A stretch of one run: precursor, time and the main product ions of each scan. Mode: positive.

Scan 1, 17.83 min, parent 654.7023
640.336|131, 639.357|167, 636.068|54, 635.380|218, 631.642|77, 626.270|317, 625.210|97, 621.409|57, 581.474|92, 581.148|55, 553.833|66, 541.151|335, 527.121|263, 509.522|56, 441.057|199, 427.146|230, 358.954|100, 337.897|64, 328.030|76, 315.210|139, 228.959|71, 228.157|84, 214.046|489, 211.004|69, 210.002|1000, 196.923|62, 196.037|868, 185.922|152

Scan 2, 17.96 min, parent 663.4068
654.338|37, 648.218|37, 647.370|99, 642.376|47, 640.464|30, 620.740|24, 619.147|22, 608.300|167, 607.298|780, 588.793|22, 563.678|26, 552.227|218, 551.682|21, 551.235|1000, 550.239|132, 549.179|413, 499.241|25, 496.143|163, 495.174|372, 470.706|24, 450.073|42, 449.023|140, 354.002|33, 337.960|22, 336.996|85, 335.978|306, 217.981|23

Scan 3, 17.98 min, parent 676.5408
656.807|94, 656.427|68, 656.179|111, 652.878|66, 652.240|65, 631.305|57, 604.392|78, 595.336|75, 593.164|58, 565.275|81, 564.244|119, 564.034|62, 563.217|670, 559.024|83, 550.242|262, 549.261|440, 505.209|60, 463.089|456, 451.023|59, 449.971|57, 449.033|112, 368.069|88, 353.974|119, 351.002|61, 350.103|422, 337.028|197, 336.043|1000, 217.972|135

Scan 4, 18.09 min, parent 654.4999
640.519|174, 635.517|184, 635.176|251, 627.367|149, 626.360|288, 624.148|123, 613.961|142, 580.050|197, 574.493|132, 572.185|224, 555.641|144, 554.430|129, 553.688|677, 552.642|207, 541.215|491, 528.211|133, 527.195|157, 514.243|167, 441.101|292, 427.170|151, 414.026|169, 313.996|241, 228.118|159, 227.958|275, 214.074|628, 210.059|928, 197.147|170, 196.015|1000

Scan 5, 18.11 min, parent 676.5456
660.678|44, 654.303|52, 642.943|73, 632.154|44, 595.303|59, 578.022|39, 575.807|83, 565.184|79, 564.274|117, 564.058|80, 563.180|713, 549.271|421, 481.108|55, 465.242|70, 463.179|132, 462.805|49, 450.022|48, 449.086|149, 368.080|58, 351.995|39, 349.997|395, 337.006|267, 336.014|1000, 233.098|43, 232.046|134, 219.104|64, 218.062|219, 190.053|62

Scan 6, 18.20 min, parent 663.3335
648.465|26, 648.273|63, 647.468|36, 647.226|67, 617.491|40, 608.340|116, 608.123|114, 607.311|871, 606.823|52, 602.481|35, 552.198|460, 551.800|43, 551.209|1000, 550.207|97, 549.215|362, 535.202|43, 496.132|325, 495.130|481, 470.771|118, 450.111|62, 449.772|27, 449.058|118, 352.866|28, 338.158|27, 337.902|35, 336.995|64, 336.007|387, 217.929|90

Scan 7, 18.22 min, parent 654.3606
639.686|116, 638.457|168, 636.391|169, 626.383|230, 626.205|136, 625.711|131, 608.919|127, 601.115|115, 594.816|154, 585.272|120, 579.412|146, 578.931|105, 554.704|153, 553.691|231, 552.644|908, 542.211|110, 541.233|305, 527.253|182, 440.995|120, 440.483|173, 369.001|102, 358.146|199, 313.991|110, 228.059|320, 214.009|483, 209.989|1000, 197.074|170, 196.042|918

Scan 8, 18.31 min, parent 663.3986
648.389|77, 647.506|41, 647.343|93, 626.929|30, 626.180|30, 618.212|25, 608.350|325, 607.885|26, 607.327|841, 599.674|29, 571.647|29, 552.211|297, 551.208|1000, 550.238|25, 549.166|289, 523.209|24, 496.089|207, 495.155|438, 494.361|38, 470.900|31, 470.728|92, 449.051|144, 439.003|35, 435.960|25, 354.079|72, 336.937|29, 335.979|294, 218.041|82

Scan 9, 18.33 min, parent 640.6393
638.865|39, 621.272|39, 613.229|45, 612.244|46, 594.647|117, 593.525|33, 568.146|31, 565.085|35, 558.648|62, 542.553|40, 539.453|88, 535.897|38, 527.298|44, 527.112|144, 520.928|30, 445.075|44, 428.070|184, 427.040|153, 416.037|125, 315.116|66, 309.966|118, 307.894|46, 271.960|38, 226.990|60, 222.928|75, 215.022|37, 214.022|414, 196.068|1000

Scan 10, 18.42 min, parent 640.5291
637.772|64, 612.272|62, 606.115|73, 600.991|149, 594.866|98, 546.460|63, 538.304|84, 527.236|269, 499.115|61, 495.147|85, 429.928|55, 426.999|324, 415.928|59, 399.085|216, 361.678|94, 340.085|120, 338.102|107, 309.920|212, 309.209|90, 276.990|61, 268.020|112, 265.865|57, 254.959|68, 253.923|123, 215.061|55, 214.050|324, 197.053|74, 196.013|1000

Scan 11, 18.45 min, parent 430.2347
424.931|59, 419.866|62, 416.772|73, 411.877|69, 410.143|96, 409.225|69, 408.884|60, 406.988|91, 404.091|77, 403.180|240, 402.737|135, 402.264|119, 401.984|95, 400.928|149, 394.011|97, 385.034|90, 383.980|324, 365.990|222, 353.253|91, 337.982|124, 313.084|70, 310.955|335, 310.012|1000, 307.867|127, 267.942|99, 239.811|119, 219.897|71, 204.053|75

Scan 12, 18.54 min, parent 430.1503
419.991|68, 413.492|145, 410.134|79, 407.229|186, 406.307|127, 404.997|205, 403.804|234, 403.260|133, 402.898|335, 402.297|162, 402.037|154, 391.993|135, 385.001|290, 383.979|118, 383.756|78, 383.245|122, 381.991|94, 370.244|134, 365.870|83, 337.959|123, 310.928|141, 309.975|1000, 308.959|90, 293.022|89, 254.022|165, 252.116|72, 203.991|73, 191.896|112

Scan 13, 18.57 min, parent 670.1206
668.209|77, 655.158|111, 654.287|1000, 647.929|75, 640.247|75, 628.397|83, 622.147|84, 588.866|66, 576.711|86, 570.606|188, 570.358|66, 566.022|55, 541.148|189, 455.086|153, 441.959|63, 435.272|65, 355.960|124, 346.021|58, 328.678|79, 314.068|118, 309.954|169, 307.959|66, 281.992|140, 228.037|164, 214.074|67, 211.081|111, 210.076|579, 196.074|259

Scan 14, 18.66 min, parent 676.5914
664.371|237, 660.303|95, 654.178|127, 647.991|74, 630.840|98, 628.874|85, 622.148|77, 600.866|151, 584.160|104, 572.930|74, 565.213|252, 563.228|1000, 550.178|178, 549.199|432, 545.021|77, 518.712|93, 481.053|102, 462.999|136, 449.059|94, 448.803|85, 423.866|83, 352.115|93, 350.123|544, 337.033|247, 336.046|791, 292.115|104, 231.928|101, 218.028|349

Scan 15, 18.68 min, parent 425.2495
421.334|94, 404.788|80, 404.131|184, 403.758|307, 403.452|95, 403.143|93, 402.831|148, 402.431|232, 401.917|129, 401.461|124, 383.981|116, 377.968|57, 367.117|104, 345.865|69, 337.994|253, 335.866|65, 313.210|129, 311.071|62, 310.932|107, 309.965|1000, 309.303|105, 307.835|144, 286.960|78, 265.990|57, 211.962|116, 209.115|90, 188.959|71, 135.084|69

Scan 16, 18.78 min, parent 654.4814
636.352|68, 635.022|75, 626.363|84, 626.151|97, 625.701|135, 616.618|85, 613.183|65, 612.803|73, 608.866|69, 608.257|119, 606.733|98, 591.930|82, 590.053|99, 579.772|96, 578.121|69, 541.368|179, 541.177|201, 534.165|198, 528.150|141, 527.133|282, 525.460|81, 338.098|68, 314.054|135, 282.101|167, 228.125|173, 213.978|264, 210.082|1000, 196.000|629

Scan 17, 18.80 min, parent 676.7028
660.929|209, 657.339|109, 655.365|119, 648.428|151, 646.303|115, 619.506|189, 615.080|195, 576.049|220, 563.178|439, 554.930|212, 550.205|350, 549.170|742, 541.678|148, 524.960|122, 507.843|249, 449.117|179, 368.182|148, 367.977|128, 350.991|154, 350.059|790, 337.209|183, 336.006|1000, 335.678|193, 320.116|110, 254.144|120, 253.997|294, 232.178|139, 218.009|109

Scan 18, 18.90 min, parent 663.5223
648.264|53, 647.329|71, 632.367|45, 618.159|24, 617.059|39, 608.365|299, 607.304|836, 598.304|28, 571.764|47, 562.397|27, 552.194|287, 551.225|1000, 550.271|32, 549.208|135, 523.460|29, 509.022|29, 496.805|25, 496.367|26, 496.082|154, 495.144|219, 491.272|27, 470.747|108, 450.053|33, 439.991|22, 405.703|22, 337.047|38, 336.007|208, 218.008|36

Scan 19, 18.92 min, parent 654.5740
651.748|265, 636.008|251, 625.930|380, 608.771|312, 607.734|191, 606.555|267, 604.961|156, 590.986|152, 558.180|202, 542.204|242, 541.250|592, 541.041|161, 537.740|149, 527.129|511, 523.090|146, 472.771|173, 461.709|188, 459.178|333, 442.132|276, 441.009|406, 413.959|176, 386.772|237, 285.772|159, 228.014|423, 213.980|237, 210.037|352, 196.012|1000, 195.772|155

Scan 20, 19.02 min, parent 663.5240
654.428|34, 649.242|24, 647.438|45, 641.678|31, 635.866|24, 608.345|172, 607.635|55, 607.309|867, 552.601|24, 552.409|35, 552.153|263, 551.715|35, 551.223|1000, 549.170|309, 496.138|235, 495.107|274, 479.992|52, 475.989|27, 471.786|58, 470.788|115, 461.865|23, 450.084|31, 449.080|26, 419.899|33, 417.147|32, 353.924|47, 337.091|39, 335.980|117

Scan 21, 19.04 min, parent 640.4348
613.304|106, 612.442|189, 612.111|333, 602.271|68, 528.090|440, 527.115|346, 526.806|94, 526.373|73, 513.441|62, 445.184|43, 444.958|36, 428.052|31, 427.210|45, 414.960|77, 400.086|158, 398.748|147, 314.024|319, 214.013|642, 200.115|29, 197.053|224, 196.026|1000

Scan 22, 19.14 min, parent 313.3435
297.874|1000, 296.159|473, 294.767|56, 293.271|186, 258.147|180, 257.187|145, 257.058|209, 239.096|524, 237.022|321, 229.146|170, 221.034|314, 219.084|52, 213.928|207, 201.084|171, 199.115|449, 193.022|377, 187.081|51, 173.115|266, 153.053|142, 139.038|70, 137.142|253, 135.113|81, 127.025|153, 126.017|44, 123.119|471, 122.959|683, 117.112|38, 103.991|132

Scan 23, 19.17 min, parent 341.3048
329.116|367, 324.173|48, 323.147|473, 285.958|93, 285.135|851, 265.177|94, 255.053|192, 249.209|158, 247.303|136, 247.158|182, 243.084|238, 224.893|42, 166.955|57, 154.082|96, 151.116|407, 146.052|62, 144.860|103, 142.955|139, 138.985|46, 137.158|323, 125.058|472, 123.026|667, 111.086|334, 109.136|1000

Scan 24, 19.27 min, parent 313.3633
296.193|1000, 292.960|449, 257.141|169, 239.896|110, 239.051|78, 238.135|104, 225.084|322, 218.961|546, 201.178|98, 186.928|97, 184.045|177, 165.179|320, 163.084|250, 153.084|259, 139.098|265, 138.051|139, 137.138|598, 130.896|254, 127.115|184, 124.111|226, 122.972|341, 112.866|262, 112.113|101, 110.933|259, 110.122|328, 109.075|839, 103.106|704, 100.036|179

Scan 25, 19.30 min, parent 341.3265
324.272|452, 323.253|27, 323.051|80, 311.185|95, 310.990|173, 286.169|759, 285.086|1000, 267.129|115, 265.053|328, 249.057|418, 247.991|284, 247.116|100, 233.022|207, 228.960|135, 213.115|135, 159.050|72, 151.058|120, 145.051|78, 125.116|118, 124.018|31, 123.074|21, 121.115|129, 110.966|63, 109.008|807, 107.147|157, 101.053|286

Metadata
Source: Fungi
Mass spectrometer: amaZon X
Preparation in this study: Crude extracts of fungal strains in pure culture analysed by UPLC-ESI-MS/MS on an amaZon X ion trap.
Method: UPLC-ESI-MS/MS, amaZon X
Material: crude extract of pure fungal culture
Setting: root endosphere isolate
Title: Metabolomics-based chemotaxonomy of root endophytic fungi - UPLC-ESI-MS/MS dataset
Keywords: Endophytes, Fungi
MassIVE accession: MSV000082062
